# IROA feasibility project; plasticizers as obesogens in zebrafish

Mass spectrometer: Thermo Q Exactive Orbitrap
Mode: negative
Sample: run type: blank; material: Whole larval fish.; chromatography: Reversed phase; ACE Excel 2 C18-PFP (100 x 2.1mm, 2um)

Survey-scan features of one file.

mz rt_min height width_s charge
260.113 10.14 3.0e4 3 1
84.990 10.14 1.7e4 28 -
257.139 10.15 3.6e4 2 1
82.971 10.15 1.7e4 10 -
251.096 10.16 5.6e4 2 1
92.007 10.16 8.0e4 7 -
166.924 10.16 4.7e4 51 -
273.134 10.16 1.7e4 2 -
176.960 10.17 3.1e4 51 -
85.004 10.18 1.4e5 3 -
164.957 10.19 5.9e4 51 -
310.930 10.20 6.7e4 50 -
93.008 10.20 3.5e4 18 -
372.902 10.20 1.7e4 44 -
112.989 10.21 5.4e4 4 -
533.129 10.21 1.7e4 3 1
85.004 10.22 1.2e5 3 -
215.128 10.23 1.3e5 2 1
87.008 10.23 2.8e4 80 -
187.097 10.23 2.2e4 14 -
85.004 10.24 1.3e5 3 -
112.979 10.24 2.1e4 19 -
347.243 10.24 5.9e4 2 1
239.092 10.24 3.2e4 5 1
243.124 10.25 1.7e4 3 -
92.025 10.25 6.3e4 3 1
181.087 10.25 2.4e4 5 -
446.906 10.25 2.3e4 49 -
271.154 10.26 2.1e4 4 -
90.998 10.27 2.6e4 8 -
159.102 10.27 1.6e4 7 -
138.020 10.27 1.5e5 4 1
92.025 10.28 6.7e4 3 -
213.114 10.28 2.8e4 3 -
155.071 10.28 2.9e4 6 -
180.030 10.29 2.7e4 8 -
319.131 10.30 5.9e4 2 1
264.012 10.30 5.2e4 8 1
104.954 10.30 7.0e4 50 -
281.002 10.30 1.9e4 7 -
215.128 10.31 3.5e4 3 1
175.959 10.32 7.3e4 51 -
243.124 10.32 2.6e4 2 1
180.900 10.32 1.8e4 50 -
92.025 10.33 6.4e4 4 -
294.843 10.33 4.0e4 3 -
292.846 10.33 2.3e4 2 -
296.841 10.33 1.8e4 3 -
273.171 10.33 2.9e4 2 1
225.113 10.36 2.6e4 2 -
176.952 10.37 1.6e4 51 -
443.154 10.39 1.9e4 2 1
449.277 10.39 4.7e4 2 1
82.971 10.41 1.6e4 21 -
283.119 10.42 2.8e4 2 1
201.114 10.42 1.7e4 3 -
211.098 10.42 8.3e4 2 1
92.025 10.42 6.6e4 2 -
83.036 10.42 1.9e4 26 -
237.111 10.45 6.8e4 2 1
378.919 10.45 4.5e4 49 -
85.004 10.47 1.4e5 11 -
449.277 10.48 1.8e5 2 1
439.247 10.48 4.0e4 2 1
287.151 10.49 5.7e4 2 1
227.129 10.49 2.7e4 3 1
112.998 10.50 6.3e4 6 -
112.989 10.50 5.7e4 7 -
171.103 10.50 4.6e4 3 1
93.007 10.52 3.8e4 13 -
363.120 10.52 4.8e4 2 1
329.233 10.53 2.9e4 3 1
180.079 10.54 2.2e4 4 -
417.213 10.55 1.7e4 3 -
173.118 10.55 8.2e4 3 1
211.098 10.55 2.1e4 3 -
153.007 10.56 2.4e4 5 -
255.160 10.56 1.9e4 2 -
83.024 10.57 8.7e4 13 -
92.025 10.57 8.1e4 5 -
129.976 10.57 7.7e4 50 -
83.036 10.57 1.8e4 23 -
310.164 10.58 1.4e5 2 1
278.153 10.58 2.4e4 2 1
378.151 10.58 1.9e4 2 1
300.135 10.58 1.7e4 2 -
372.135 10.58 1.6e4 2 -
83.024 10.58 8.4e4 7 -
335.124 10.59 6.3e4 2 1
449.277 10.60 1.8e5 2 1
439.246 10.60 3.9e4 3 1
89.024 10.60 2.4e4 26 -
210.040 10.61 5.9e4 4 1
128.959 10.62 2.0e4 50 -
85.004 10.64 1.3e5 4 -
169.087 10.64 6.5e4 3 1
267.087 10.64 2.2e4 3 -
514.895 10.64 1.9e4 48 -
92.007 10.65 8.1e4 18 -
298.138 10.65 1.7e4 2 -
85.004 10.67 1.3e5 1 -
335.124 10.68 9.0e4 2 1
271.154 10.68 2.5e4 2 1
112.989 10.70 5.7e4 5 -
141.092 10.70 2.2e4 3 -
85.004 10.71 1.3e5 3 -
403.198 10.72 3.3e4 3 1
229.144 10.72 2.0e4 3 -
190.928 10.73 1.2e5 83 -
285.170 10.73 1.9e4 3 -
248.960 10.73 1.3e5 50 -
374.907 10.73 1.6e4 48 -
227.129 10.74 3.2e4 3 1
306.919 10.75 3.2e4 49 -
225.150 10.76 5.7e4 3 1
241.145 10.76 4.8e4 3 -
223.097 10.78 1.6e4 3 -
520.909 10.78 1.6e4 17 -
452.921 10.78 2.4e4 48 -
165.056 10.78 2.2e4 3 -
90.998 10.79 2.4e4 17 -
229.144 10.80 2.5e4 3 -
112.989 10.81 6.2e4 3 -
146.966 10.81 3.2e4 50 -
316.947 10.81 6.5e4 49 -
170.944 10.81 2.8e4 50 -
119.947 10.82 3.9e4 50 -
238.931 10.82 3.5e4 49 -
384.937 10.82 3.1e4 49 -
239.129 10.84 1.6e4 3 -
169.087 10.84 3.5e4 3 -
197.963 10.84 2.8e4 49 -
489.105 10.84 2.0e4 2 1
135.971 10.85 4.0e4 51 -
112.979 10.85 2.1e4 3 -
112.955 10.85 1.7e4 38 -
91.030 10.85 1.7e4 36 -
85.004 10.86 1.4e5 12 -
83.024 10.86 8.5e4 25 -
145.051 10.86 1.6e4 61 -
316.120 10.87 2.0e4 4 -
401.132 10.87 5.0e4 2 1
289.101 10.87 4.9e4 3 -
314.183 10.87 3.8e4 3 -
496.073 10.87 2.3e4 4 -
314.101 10.87 2.1e4 3 -
157.064 10.87 1.6e5 2 -
564.293 10.87 5.2e4 2 1
736.400 10.88 1.1e5 2 1
551.255 10.88 1.1e5 2 1
290.094 10.88 1.1e5 3 1
276.145 10.88 8.4e4 2 1
328.116 10.88 7.0e4 2 -
434.101 10.88 5.0e4 4 1
545.241 10.88 4.9e4 2 -
619.243 10.88 3.4e4 2 -
586.274 10.88 2.7e4 1 -
82.971 10.88 2.6e4 46 -
541.228 10.88 2.1e4 2 -
356.013 10.88 1.9e4 1 -
84.081 10.88 1.1e5 2 -
266.116 10.88 9.8e4 3 1
155.867 10.88 5.5e4 1 -
804.383 10.88 3.7e4 1 -
350.099 10.88 2.4e4 2 -
730.383 10.88 2.3e4 1 -
350.068 10.88 1.9e4 4 -
156.269 10.88 1.0e5 1 -
428.086 10.88 6.2e4 3 1
367.116 10.88 4.4e4 4 -
230.503 10.88 3.7e4 2 -
356.087 10.88 3.1e4 3 -
613.227 10.88 2.6e4 2 -
155.861 10.89 9.4e4 1 -
326.127 10.89 7.6e4 2 -
98.995 10.89 3.8e4 2 -
229.772 10.89 3.4e4 2 -
376.070 10.89 2.7e4 2 -
285.126 10.89 2.6e4 9 -
431.229 10.89 4.0e4 2 -
315.117 10.90 1.5e5 4 -
93.008 10.90 4.0e4 25 -
502.091 10.90 2.4e4 4 -
489.104 10.90 1.7e4 2 -
91.026 10.90 1.7e4 31 -
92.007 10.91 8.9e4 17 -
112.998 10.91 6.5e4 5 -
91.094 10.91 1.6e4 1 -
187.134 10.91 2.5e4 3 -
94.980 10.91 1.7e4 31 -
196.025 10.92 7.7e4 13 -
310.930 10.93 5.4e4 30 -
119.947 10.93 3.9e4 30 -
309.170 10.93 2.6e4 3 1
90.998 10.93 2.5e4 3 -
297.047 10.94 2.0e4 2 1
304.914 10.95 2.7e4 30 -
397.221 10.96 1.1e5 2 1
365.210 10.96 3.3e4 2 1
271.192 10.96 3.8e4 3 1
514.895 10.96 1.8e4 29 -
465.208 10.97 1.9e4 2 -
162.019 10.97 2.6e4 2 -
301.166 10.98 4.2e4 3 1
112.999 10.98 5.9e4 3 -
197.963 10.98 3.1e4 17 -
269.139 10.99 1.8e4 3 -
112.979 10.99 2.3e4 4 -
446.906 10.99 2.2e4 29 -
361.140 11.00 3.8e4 2 -
329.177 11.00 2.8e4 2 1
207.102 11.00 1.6e4 3 -
251.126 11.00 4.3e4 2 1
90.998 11.01 2.3e4 7 -
431.229 11.03 2.9e4 3 1
170.944 11.03 2.7e4 30 -
104.954 11.04 7.3e4 31 -
232.915 11.04 2.4e4 29 -
238.931 11.04 3.8e4 29 -
180.900 11.05 1.7e4 30 -
152.035 11.05 2.0e4 5 -
449.277 11.07 1.1e5 4 1
113.016 11.07 1.6e4 30 -
397.221 11.08 1.2e5 2 1
129.976 11.08 8.5e4 30 -
365.210 11.08 3.4e4 2 1
465.208 11.08 2.0e4 2 -
403.270 11.08 2.6e4 4 -
89.024 11.08 2.3e4 20 -
92.007 11.09 8.4e4 7 -
378.919 11.09 3.7e4 29 -
439.247 11.09 2.7e4 4 1
299.186 11.09 2.5e4 3 1
241.145 11.10 3.1e4 2 -
256.191 11.10 2.2e4 2 -
179.071 11.12 5.5e4 3 -
215.165 11.12 4.1e4 2 1
83.036 11.12 1.9e4 25 -
213.149 11.12 1.1e5 3 1
180.079 11.12 4.1e4 3 -
92.928 11.13 1.9e4 18 -
452.921 11.14 2.5e4 29 -
307.130 11.15 5.5e4 2 1
190.051 11.15 2.7e4 3 -
248.960 11.16 1.3e5 30 -
223.028 11.16 7.5e4 3 -
241.055 11.16 6.5e4 3 1
112.989 11.16 6.3e4 14 -
275.037 11.16 2.3e4 3 -
240.059 11.17 1.1e5 3 -
285.065 11.17 3.9e4 2 1
301.166 11.18 3.8e4 3 1
243.160 11.18 1.7e5 2 1
112.998 11.18 5.3e4 2 -
356.132 11.18 5.3e4 2 1
139.999 11.18 2.4e4 3 -
265.143 11.18 1.8e4 2 -
92.007 11.19 7.9e4 6 -
114.990 11.19 3.6e4 83 -
285.170 11.19 1.7e4 2 1
85.004 11.20 1.4e5 16 -
197.021 11.20 3.8e4 7 -
197.990 11.20 1.9e4 6 -
281.002 11.20 3.0e4 7 1
85.004 11.21 1.3e5 3 -
237.075 11.21 7.5e4 3 1
140.986 11.21 7.1e4 83 -
125.097 11.21 5.2e4 3 1
211.134 11.21 3.1e4 3 1
299.186 11.22 8.0e4 3 1
90.998 11.22 2.1e4 3 -
92.928 11.22 1.7e4 3 -
92.025 11.24 9.6e4 39 -
258.916 11.24 1.6e4 30 -
231.932 11.25 1.9e4 30 1
306.918 11.26 3.4e4 29 -
90.998 11.28 2.2e4 9 -
227.129 11.28 1.2e5 2 1
112.989 11.29 5.4e4 3 -
171.066 11.30 1.2e5 3 1
356.132 11.30 5.2e4 2 1
287.186 11.30 3.5e4 4 1
92.928 11.30 2.0e4 10 -
100.961 11.30 1.9e4 31 -
85.004 11.30 1.4e5 5 -
199.097 11.30 3.9e4 4 1
447.135 11.31 3.7e4 3 -
92.007 11.31 8.1e4 5 -
258.935 11.31 2.3e4 3 -
144.962 11.32 4.3e4 3 1
187.134 11.32 3.8e4 3 1
256.939 11.32 3.4e4 3 -
192.946 11.32 2.0e4 3 -
146.939 11.32 9.9e4 83 -
146.966 11.34 3.8e4 30 -
83.036 11.34 1.7e4 5 -
93.008 11.35 3.5e4 11 -
229.144 11.35 1.7e4 3 -
384.936 11.36 3.5e4 29 -
91.030 11.36 2.3e4 26 -
243.160 11.36 2.1e4 3 -
185.118 11.36 2.3e4 3 -
112.979 11.37 2.0e4 7 -
374.907 11.37 1.7e4 29 -
316.947 11.38 7.1e4 29 -
135.971 11.39 4.1e4 31 -
120.057 11.39 2.7e4 32 -
84.990 11.39 1.7e4 30 -
239.129 11.39 1.6e4 2 -
112.999 11.40 6.0e4 8 -
468.087 11.40 4.5e4 1 -
152.035 11.40 3.1e4 5 -
390.070 11.40 2.8e4 2 -
170.871 11.40 1.8e4 14 -
144.992 11.40 1.7e4 31 -
160.842 11.40 6.1e4 3 -
130.041 11.40 2.3e4 54 -
98.994 11.40 2.2e4 1 -
530.054 11.40 1.7e4 1 -
93.007 11.41 4.5e4 3 -
462.071 11.41 4.3e4 2 -
360.111 11.41 4.2e4 3 -
324.078 11.41 1.1e5 3 -
348.166 11.41 3.8e4 3 -
149.994 11.41 3.2e4 83 -
348.086 11.41 2.0e4 1 -
619.225 11.42 1.1e5 2 1
384.082 11.42 5.0e4 2 -
613.207 11.42 9.6e4 2 -
162.839 11.42 5.3e4 3 -
832.332 11.42 1.2e5 1 1
98.995 11.42 8.1e4 3 -
118.066 11.43 8.0e4 2 -
164.072 11.43 2.9e4 2 -
609.196 11.43 2.0e4 2 -
349.102 11.43 1.2e5 3 -
310.129 11.43 5.9e4 2 -
389.997 11.43 3.2e4 2 -
92.058 11.43 5.5e4 2 -
146.061 11.43 3.8e4 2 -
189.774 11.44 1.4e5 3 -
877.367 11.44 1.4e5 2 1
189.782 11.44 1.2e5 1 -
871.347 11.44 2.5e4 1 -
916.372 11.44 1.2e5 1 1
264.572 11.44 7.8e4 2 -
652.220 11.44 4.1e4 1 -
287.185 11.45 5.1e4 2 -
423.094 11.45 3.9e4 2 -
401.112 11.45 1.3e5 2 -
229.425 11.45 7.8e4 1 -
303.688 11.45 5.9e4 1 -
228.706 11.45 5.0e4 1 -
302.592 11.45 4.1e4 1 -
658.233 11.45 4.0e4 2 -
955.384 11.46 1.8e5 2 1
388.112 11.46 8.3e4 3 -
349.141 11.46 1.0e5 2 1
100.003 11.46 9.4e4 2 -
691.227 11.46 4.9e4 1 -
116.050 11.46 4.5e4 2 -
92.025 11.46 1.1e5 14 -
130.066 11.46 1.0e5 2 -
363.091 11.46 8.3e4 3 1
399.123 11.46 6.0e4 2 -
433.094 11.47 1.6e5 2 1
697.246 11.47 5.2e4 2 1
232.070 11.47 3.7e4 2 -
687.219 11.47 2.2e4 2 -
449.065 11.47 2.5e4 2 -
402.116 11.47 2.4e4 3 -
507.096 11.47 3.7e4 2 -
400.123 11.47 1.6e4 1 -
501.079 11.48 3.3e4 2 -
429.080 11.48 3.1e4 2 -
155.108 11.48 2.8e4 2 -
121.030 11.48 2.1e4 118 -
765.235 11.48 2.1e4 1 -
92.007 11.48 1.0e5 15 -
237.117 11.48 7.6e4 2 1
294.985 11.48 2.0e4 5 -
90.980 11.48 1.8e4 20 -
127.015 11.49 2.1e4 156 -
213.015 11.49 1.6e5 14 1
85.004 11.49 1.5e5 20 -
83.024 11.49 7.5e4 11 -
176.936 11.49 1.9e4 61 -
255.009 11.49 1.8e4 2 -
82.971 11.49 1.6e4 15 -
146.961 11.50 5.7e4 53 -
158.979 11.50 5.6e4 62 1
248.981 11.50 5.3e4 6 -
96.969 11.50 1.6e5 147 -
265.108 11.50 3.0e4 2 1
176.960 11.51 2.0e4 44 -
362.969 11.51 2.9e4 3 -
318.980 11.51 2.4e4 3 -
112.989 11.52 6.4e4 6 -
265.143 11.52 3.4e4 2 1
183.103 11.52 1.7e4 3 -
